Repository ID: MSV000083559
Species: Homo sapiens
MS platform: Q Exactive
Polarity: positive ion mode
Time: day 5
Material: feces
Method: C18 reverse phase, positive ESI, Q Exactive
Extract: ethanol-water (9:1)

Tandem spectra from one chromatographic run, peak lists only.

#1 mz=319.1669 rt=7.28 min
- Tall (above 50% of base peak): 319.1663
- Medium (15-50%): 184.8889
- Short (below 15%): 257.9250, 251.1976, 213.1131, 194.0767, 182.9635, 182.8950, 100.0493, 97.8873, 90.9767, 82.9450, 80.9480, 64.9777

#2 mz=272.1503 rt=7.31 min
- Tall (above 50% of base peak): 272.1502
- Medium (15-50%): 232.0692, 231.1239, 230.1402
- Short (below 15%): 232.1282, 231.1436, 189.1127, 184.8885, 162.9979, 149.0712, 148.0868, 135.0027, 124.0868, 90.9767, 64.9777

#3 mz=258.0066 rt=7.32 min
- Tall (above 50% of base peak): 104.0083, 87.9771
- Medium (15-50%): 190.0196, 147.0142
- Short (below 15%): 148.0095, 105.0039, 90.9768, 80.9480

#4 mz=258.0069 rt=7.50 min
- Tall (above 50% of base peak): 104.0083, 87.9771
- Medium (15-50%): 190.0198, 147.0143
- Short (below 15%): 155.9646, 148.0095, 120.9877, 105.0037, 90.9766, 80.9480

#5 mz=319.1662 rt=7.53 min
- Tall (above 50% of base peak): 319.1663
- Short (below 15%): 252.8764, 225.0249, 184.8888, 182.8938, 94.0575, 90.9769, 87.9773, 82.9451, 66.0586, 64.9777, 62.0085

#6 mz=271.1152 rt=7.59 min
- Tall (above 50% of base peak): 271.1153, 230.1403
- Medium (15-50%): 231.1245, 162.9979, 135.0030
- Short (below 15%): 225.1111, 189.1143, 184.8889, 149.0710, 148.0874, 124.0869, 90.9767, 64.9778

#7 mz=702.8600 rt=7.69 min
- Tall (above 50% of base peak): 226.9517, 158.9642, 90.9767
- Short (below 15%): 362.9266, 294.9384, 227.9551, 184.0734

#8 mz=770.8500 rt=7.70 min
- Tall (above 50% of base peak): 226.9517, 158.9642
- Medium (15-50%): 362.9266, 90.9767
- Short (below 15%): 430.9135, 294.9383, 227.9552

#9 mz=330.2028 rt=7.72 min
- Tall (above 50% of base peak): 266.8731, 207.1243, 165.1136, 124.0870
- Medium (15-50%): 284.8835, 244.8889, 226.8778, 166.0976, 148.0869
- Short (below 15%): 307.8988, 289.8896, 283.8854, 282.8841, 265.8755, 264.8728, 262.8989, 248.8621, 240.8934, 231.1231, 230.1400, 225.8817, 222.8839, 208.8845, 208.1275, 204.8728, 199.8910, 189.1134, 182.8885, 166.1180, 125.0908, 125.0711, 83.0605, 59.0609, 57.9353

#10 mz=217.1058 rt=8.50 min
- Tall (above 50% of base peak): 217.1053, 177.0072, 149.0122
- Medium (15-50%): 195.0180, 194.9436, 173.0813, 167.0228, 157.0261, 155.0705, 131.0016
- Short (below 15%): 176.9722, 111.0441, 56.9653

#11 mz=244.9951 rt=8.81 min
- Tall (above 50% of base peak): 198.9893
- Medium (15-50%): 115.0367
- Short (below 15%): 220.9079, 199.9930, 189.2168, 164.9857
